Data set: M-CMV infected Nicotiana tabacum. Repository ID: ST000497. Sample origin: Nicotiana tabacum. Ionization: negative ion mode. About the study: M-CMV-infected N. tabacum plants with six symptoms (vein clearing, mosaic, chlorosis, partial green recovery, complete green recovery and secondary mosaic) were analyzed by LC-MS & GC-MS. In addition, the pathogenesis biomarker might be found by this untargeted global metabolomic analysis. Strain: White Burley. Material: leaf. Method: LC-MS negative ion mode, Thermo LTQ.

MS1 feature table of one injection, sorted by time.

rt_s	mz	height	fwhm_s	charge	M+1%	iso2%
294	527.3	5.5e2	6	-	-	-
294	685.2	5.3e2	5	-	-	-
294	590.8	5.3e2	6	-	-	-
294	630.8	4.9e2	4	-	-	-
294	202.1	4.9e2	8	-	-	-
295	201.1	1.7e3	2	-	-	-
295	397.2	1.5e3	4	1	36	-
295	411.2	1.3e3	5	-	-	-
295	689.3	1.2e3	7	1	59	-
295	703.5	1.2e3	4	1	59	-
295	118.1	9.3e2	46	-	-	-
295	547.3	8.1e2	4	-	-	-
295	365.1	7.9e2	4	-	-	-
295	849.0	5.5e2	9	-	-	-
295	401.0	2.2e3	7	-	-	-
295	402.4	6.9e2	2	-	-	-
295	702.9	6.8e2	5	-	-	-
295	666.6	6.7e2	11	-	-	-
295	390.7	6.3e2	4	-	-	-
295	729.3	6.1e2	5	-	-	-
295	916.7	5.7e2	5	-	-	-
295	388.7	5.7e2	4	-	-	-
295	576.9	5.1e2	4	-	-	-
296	801.3	3.1e3	2	1	41	29
296	344.6	1.5e3	2	-	-	-
296	759.4	1.5e3	3	-	-	-
296	440.6	1.3e3	6	1	37	-
296	434.8	1.0e3	5	-	-	-
296	525.4	9.3e2	14	-	-	-
296	516.7	8.1e2	4	-	-	-
296	358.5	5.9e2	8	-	-	-
296	847.2	5.7e2	3	-	-	-
296	266.3	5.7e2	10	-	-	-
296	626.9	4.9e2	4	-	-	-
296	144.2	1.4e3	3	-	-	-
296	321.3	1.1e3	3	1	36	-
296	608.7	8.8e2	7	-	-	-
296	354.2	7.6e2	6	-	-	-
296	583.4	6.7e2	5	-	-	-
296	457.4	5.6e2	5	-	-	-
296	582.5	5.4e2	4	-	-	-
296	471.3	5.1e2	4	-	-	-
296	794.5	4.9e2	6	-	-	-
296	352.3	4.9e2	5	-	-	-
297	211.2	1.7e3	2	-	-	-
297	715.0	1.6e3	4	-	-	-
297	263.2	1.6e3	3	-	-	-
297	716.2	1.2e3	2	-	-	-
297	286.4	1.0e3	2	-	-	-
297	869.2	6.4e2	4	-	-	-
297	657.5	5.9e2	9	-	-	-
297	378.5	5.7e2	5	-	-	-
297	481.3	5.6e2	2	-	-	-
297	731.7	5.4e2	6	-	-	-
297	598.8	5.0e2	5	-	-	-
297	287.2	2.3e3	2	-	-	-
297	775.4	1.3e3	3	-	-	-
297	238.3	9.3e2	7	-	-	-
297	282.4	7.5e2	6	-	-	-
297	622.0	7.2e2	4	-	-	-
297	742.6	6.4e2	6	-	-	-
297	665.7	6.3e2	3	-	-	-
297	791.6	5.7e2	6	-	-	-
297	429.1	5.7e2	12	-	-	-
297	815.6	5.5e2	3	-	-	-
297	813.6	5.5e2	3	-	-	-
297	714.1	5.4e2	7	-	-	-
297	472.5	5.3e2	8	-	-	-
298	437.3	4.0e3	2	-	-	-
298	265.0	2.7e3	2	-	-	-
298	250.6	2.5e3	3	-	-	-
298	461.3	1.4e3	2	-	-	-
298	957.8	1.3e3	4	-	-	-
298	519.3	1.3e3	6	-	-	-
298	627.3	7.8e2	2	-	-	-
298	298.5	5.6e2	4	-	-	-
298	392.5	5.2e2	4	-	-	-
298	555.4	5.1e2	5	-	-	-
298	774.7	4.9e2	4	-	-	-
298	591.2	1.2e3	6	-	-	-
298	379.1	9.1e2	4	-	-	-
298	477.1	8.6e2	2	-	-	-
298	741.5	5.9e2	9	-	-	-
298	675.3	5.4e2	8	-	-	-
298	736.9	5.0e2	8	-	-	-
299	236.1	1.9e3	2	-	-	-
299	669.6	1.1e3	9	-	-	-
299	740.5	6.2e2	13	-	-	-
299	575.5	5.6e2	6	-	-	-
299	557.4	1.3e3	3	1	41	-
299	647.5	1.1e3	20	-	-	-
299	982.5	9.8e2	4	-	-	-
299	886.8	7.8e2	3	-	-	-
299	681.4	7.2e2	3	-	-	-
299	835.2	6.6e2	6	-	-	-
299	659.4	5.8e2	9	-	-	-
300	699.1	2.4e3	2	-	-	-
300	595.5	1.9e3	2	1	37	-
300	432.5	7.1e2	5	-	-	-
300	586.7	7.1e2	4	-	-	-
300	780.3	6.5e2	3	-	-	-
300	513.3	6.4e2	9	-	-	-
300	576.5	6.2e2	4	-	-	-
300	455.2	6.1e2	3	-	-	-
300	580.6	6.1e2	6	-	-	-
300	358.2	5.7e2	4	-	-	-
300	888.2	5.4e2	5	-	-	-
300	589.3	8.3e2	3	-	-	-
300	613.3	7.7e2	4	-	-	-
300	588.1	7.4e2	4	-	-	-
300	690.8	6.7e2	5	-	-	-
300	372.1	6.6e2	6	-	-	-
300	571.7	6.1e2	3	-	-	-
300	653.3	5.9e2	9	-	-	-
300	522.8	5.8e2	6	-	-	-
300	719.1	5.8e2	4	-	-	-
300	693.4	5.6e2	19	-	-	-
300	418.2	4.9e2	3	-	-	-
301	372.9	1.5e3	4	-	-	-
301	710.3	1.0e3	4	-	-	-
301	717.4	6.7e2	11	-	-	-
301	670.6	6.5e2	18	-	-	-
301	621.4	6.5e2	3	-	-	-
301	730.6	6.1e2	7	-	-	-
301	462.4	5.6e2	13	-	-	-
301	510.5	5.4e2	5	-	-	-
301	251.1	1.9e3	6	-	-	-
301	379.2	1.2e3	6	-	-	-
301	527.4	1.1e3	5	1	47	-
301	583.5	1.1e3	3	-	-	-
301	565.3	8.4e2	13	-	-	-
301	261.2	7.5e2	16	-	-	-
301	350.4	7.5e2	4	-	-	-
301	354.4	7.4e2	13	-	-	-
301	601.4	6.5e2	15	-	-	-
301	446.3	6.1e2	6	-	-	-
301	454.5	5.6e2	4	-	-	-
302	356.6	1.7e3	12	-	-	-
302	665.2	1.2e3	4	1	37	-
302	541.4	9.4e2	13	-	-	-
302	210.2	7.0e2	13	-	-	-
302	662.9	6.5e2	5	-	-	-
302	585.6	5.2e2	5	-	-	-
302	672.5	5.0e2	3	-	-	-
302	307.4	4.1e3	2	1	26	-
302	365.3	3.3e3	2	-	-	-
302	384.6	3.0e3	2	-	-	-
302	235.2	2.9e3	2	-	-	-
302	697.1	2.7e3	4	1	60	-
302	221.2	2.3e3	3	-	-	-
302	413.0	2.3e3	2	-	-	-
302	474.9	1.9e3	2	-	-	-
302	427.2	1.4e3	2	-	-	-
302	707.4	1.3e3	5	-	-	-
302	393.2	9.7e2	11	-	-	-
302	491.5	9.0e2	4	-	-	-
302	402.3	9.0e2	5	-	-	-
302	416.4	8.8e2	7	-	-	-
302	696.5	7.8e2	13	-	-	-
302	457.4	7.4e2	10	-	-	-
302	445.1	6.8e2	5	-	-	-
302	330.3	6.8e2	12	-	-	-
302	669.0	6.8e2	5	-	-	-
302	671.4	6.5e2	4	-	-	-
302	320.6	5.7e2	8	-	-	-
302	917.5	5.0e2	4	-	-	-
303	385.2	3.1e3	2	1	32	-
303	605.4	2.7e3	2	1	31	20
303	232.1	1.9e3	44	-	-	-
303	239.2	1.9e3	4	-	-	-
303	420.9	1.7e3	2	-	-	-
303	451.3	1.6e3	9	-	-	-
303	817.6	8.5e2	6	-	-	-
303	442.6	8.1e2	6	-	-	-
303	391.0	7.8e2	5	-	-	-
303	548.5	6.0e2	6	-	-	-
303	285.2	3.8e3	2	-	-	-
303	305.3	3.2e3	2	1	22	-
303	629.4	1.9e3	3	1	29	-
303	399.3	1.7e3	4	-	-	-
303	273.1	9.4e2	13	-	-	-
303	597.4	7.6e2	8	-	-	-
303	500.4	6.4e2	7	-	-	-
304	424.5	2.9e3	2	-	-	-
304	280.4	2.7e3	3	-	-	-
304	651.5	1.8e3	5	1	34	-
304	377.3	1.6e3	2	-	-	-
304	370.9	1.5e3	9	-	-	-
304	425.4	1.5e3	3	-	-	-
304	440.7	8.4e2	14	-	-	-
304	479.5	7.5e2	15	-	-	-
304	572.8	7.0e2	7	-	-	-
304	664.4	5.8e2	5	-	-	-
304	774.2	5.4e2	6	-	-	-
304	570.2	5.0e2	4	-	-	-
304	409.1	1.6e3	2	1	27	-
304	419.3	1.2e3	4	-	-	-
304	753.1	1.2e3	10	-	-	-
304	694.4	1.1e3	1	-	-	-
304	266.4	8.0e2	5	-	-	-
304	711.4	7.6e2	12	-	-	-
304	275.2	7.4e2	5	-	-	-
304	588.8	6.9e2	3	-	-	-
304	247.1	6.8e2	16	-	-	-
304	767.4	5.6e2	5	-	-	-
304	702.6	5.5e2	8	-	-	-
304	590.4	5.2e2	5	-	-	-
304	296.5	4.9e2	4	-	-	-
305	86.1	1.1e3	9	-	-	-
305	85.1	1.1e3	58	-	-	-
305	672.9	8.4e2	3	-	-	-
305	547.4	7.7e2	5	-	-	-
305	863.5	6.2e2	3	-	-	-
305	544.5	5.7e2	8	-	-	-
305	686.5	5.6e2	3	-	-	-
305	764.7	5.0e2	5	-	-	-
305	396.2	1.9e3	2	-	-	-
305	885.3	1.0e3	4	-	-	-
305	469.4	9.3e2	12	-	-	-
305	426.4	7.2e2	5	-	-	-
305	398.2	7.2e2	5	-	-	-
305	650.6	7.1e2	3	-	-	-
305	648.6	6.9e2	13	-	-	-
305	687.1	6.3e2	6	-	-	-
305	887.3	6.3e2	6	-	-	-
306	593.2	1.9e3	4	1	48	-
306	335.3	1.8e3	8	-	-	-
306	831.7	1.2e3	4	-	-	-
306	473.4	1.1e3	5	1	49	-
306	581.3	9.6e2	8	-	-	-
306	566.6	9.5e2	5	-	-	-
306	434.5	9.2e2	2	-	-	-
306	737.4	6.5e2	4	-	-	-
306	515.4	6.4e2	12	-	-	-
306	217.2	4.9e2	7	-	-	-
306	407.4	4.8e2	6	-	-	-
306	365.4	4.0e3	2	1	33	-
306	579.3	2.2e3	6	1	53	-
306	610.6	1.3e3	3	-	-	-
306	408.4	1.3e3	2	-	-	-
306	481.4	1.3e3	7	-	-	-
306	370.5	9.9e2	5	-	-	-
306	463.4	9.7e2	16	-	-	-
306	612.8	8.8e2	4	-	-	-
306	440.4	7.8e2	2	-	-	-
306	350.4	7.2e2	9	-	-	-
306	700.6	6.8e2	5	-	-	-
306	108.1	5.7e2	6	-	-	-
307	645.5	2.6e3	4	-	-	-
307	545.4	1.8e3	3	1	39	-
307	310.4	1.6e3	14	-	-	-
307	611.3	1.1e3	10	1	60	-
307	286.4	1.0e3	8	-	-	-
307	578.9	8.6e2	3	-	-	-
307	858.5	8.4e2	7	-	-	-
307	789.5	8.1e2	6	-	-	-
307	274.3	6.2e2	10	-	-	-
307	422.4	5.1e2	3	-	-	-
307	258.3	5.0e2	6	-	-	-
307	131.1	2.5e3	38	-	-	-
307	321.2	2.3e3	5	-	-	-
307	757.4	1.3e3	2	-	-	-
307	376.4	1.2e3	12	-	-	-
307	586.4	1.0e3	2	-	-	-
307	567.5	1.0e3	9	-	-	-
307	230.2	9.4e2	16	-	-	-
307	521.4	8.1e2	2	-	-	-
307	587.5	7.7e2	15	-	-	-
307	891.4	6.7e2	15	-	-	-
307	476.5	6.2e2	6	-	-	-
307	466.6	6.0e2	4	-	-	-
307	632.8	5.7e2	3	-	-	-
308	322.3	2.4e3	2	-	-	-
308	206.4	2.1e3	2	-	-	-
308	237.3	1.9e3	2	-	-	-
308	501.3	1.4e3	5	-	-	-
308	795.5	9.5e2	8	-	-	-
308	655.5	8.0e2	6	-	-	-
308	591.3	7.8e2	10	-	-	-
308	781.1	7.6e2	4	-	-	-
308	477.3	6.5e2	4	-	-	-
308	668.5	6.4e2	2	-	-	-
308	240.2	5.6e2	15	-	-	-
308	585.3	5.3e2	4	-	-	-
308	791.5	1.8e3	4	1	54	-
308	497.4	1.2e3	2	-	-	-
308	419.1	5.5e2	3	-	-	-
308	951.3	4.9e2	6	-	-	-
309	619.2	3.0e3	3	-	-	-
309	621.3	2.4e3	2	-	-	-
309	721.3	7.9e2	5	-	-	-
309	456.6	7.1e2	6	-	-	-
309	875.4	6.8e2	4	-	-	-
309	663.4	6.4e2	5	-	-	-
309	495.4	6.1e2	13	-	-	-
309	716.5	5.5e2	3	-	-	-
309	603.5	5.3e2	5	-	-	-
309	771.3	5.1e2	4	-	-	-
309	288.2	3.4e3	2	1	28	-
309	342.4	2.4e3	2	-	-	-
309	443.2	2.2e3	3	-	-	-
309	624.7	1.5e3	2	-	-	-
309	231.1	1.3e3	36	-	-	-
309	369.3	9.4e2	7	-	-	-
309	368.3	8.8e2	2	-	-	-
309	515.3	7.4e2	2	-	-	-
309	404.3	6.6e2	6	-	-	-
309	794.7	6.4e2	13	-	-	-
309	306.3	6.3e2	5	-	-	-
309	378.3	5.8e2	10	-	-	-
309	208.2	5.4e2	4	-	-	-
310	249.2	3.9e3	2	-	-	-
310	627.3	1.5e3	4	-	-	-
310	551.1	1.0e3	3	-	-	-
310	643.4	8.5e2	12	-	-	-
310	96.1	8.2e2	3	-	-	-
310	670.2	6.7e2	6	-	-	-
310	746.7	5.5e2	4	-	-	-
310	787.6	5.3e2	4	-	-	-
310	703.5	5.0e2	5	-	-	-
311	485.4	2.0e3	4	1	38	-
311	850.4	1.2e3	2	-	-	-
311	530.4	9.0e2	3	-	-	-
311	682.5	7.1e2	4	-	-	-
311	382.4	7.1e2	6	-	-	-
311	644.3	6.4e2	3	-	-	-
311	614.6	1.0e3	6	-	-	-
311	252.3	9.3e2	3	-	-	-
312	351.3	3.0e3	4	1	20	-
312	373.0	1.7e3	3	-	-	-
312	690.9	1.2e3	5	-	-	-
312	268.3	1.2e3	3	-	-	-
312	487.5	1.1e3	5	-	-	-
312	308.4	1.0e3	3	-	-	-
312	553.5	5.7e2	17	-	-	-
312	264.4	3.6e3	3	-	-	-
312	455.5	2.7e3	3	-	-	-
312	290.2	2.5e3	3	-	-	-
312	921.6	2.0e3	2	-	-	-
312	815.7	1.5e3	9	-	-	-
312	364.4	9.5e2	2	-	-	-
312	649.5	9.5e2	7	-	-	-
312	672.5	9.1e2	5	-	-	-
312	917.7	6.6e2	8	-	-	-
313	343.3	3.7e3	2	1	20	-
313	489.5	2.5e3	2	-	-	-
313	695.5	2.5e3	3	-	-	-
313	727.5	2.2e3	3	-	-	-
313	474.5	1.9e3	2	-	-	-
313	860.2	1.8e3	11	-	-	-
313	581.5	1.6e3	2	-	-	-
313	393.3	1.4e3	2	-	-	-
313	745.3	1.3e3	3	-	-	-
313	394.3	1.3e3	6	-	-	-
313	370.8	1.3e3	5	-	-	-
313	416.3	1.2e3	2	-	-	-
313	934.7	9.9e2	4	-	-	-
313	454.4	9.4e2	3	-	-	-
313	471.3	8.4e2	8	-	-	-
313	799.6	8.0e2	3	-	-	-
313	898.4	7.2e2	10	-	-	-
313	258.4	7.1e2	4	-	-	-
313	803.3	6.6e2	2	-	-	-
313	587.4	6.5e2	3	-	-	-
313	883.6	6.1e2	5	-	-	-
313	193.2	4.2e3	2	-	-	-
313	460.5	1.9e3	1	-	-	-
313	393.1	1.8e3	3	-	-	-
313	813.5	1.6e3	10	-	-	-
313	699.6	9.1e2	4	-	-	-
313	444.4	8.7e2	7	-	-	-
313	402.3	8.0e2	7	-	-	-
313	488.5	7.8e2	4	-	-	-
313	689.5	6.4e2	12	-	-	-
313	755.5	6.1e2	7	-	-	-
313	512.6	5.7e2	2	-	-	-
313	341.3	3.9e3	2	-	-	-
313	451.5	2.5e3	4	-	-	-
313	649.0	2.4e3	2	-	-	-
313	629.4	2.1e3	5	1	39	-
313	711.5	1.7e3	3	-	-	-
313	681.6	1.7e3	12	-	-	-
313	354.7	1.7e3	2	-	-	-
313	870.8	1.6e3	5	-	-	-
313	369.5	1.6e3	3	-	-	-
313	431.3	1.4e3	3	-	-	-
313	459.4	1.2e3	4	-	-	-
313	507.3	1.1e3	5	-	-	-
313	549.3	1.1e3	9	-	-	-
313	665.1	1.1e3	3	-	-	-
313	844.6	9.3e2	3	-	-	-
314	320.5	2.6e3	2	-	-	-
314	709.6	1.9e3	4	1	58	-
314	388.4	8.6e2	3	-	-	-
314	766.7	8.5e2	4	1	68	-
314	450.5	7.2e2	3	-	-	-
314	615.6	6.4e2	9	-	-	-
314	514.7	6.0e2	2	-	-	-
314	551.2	3.3e3	2	-	-	-
314	537.3	2.7e3	2	-	-	-
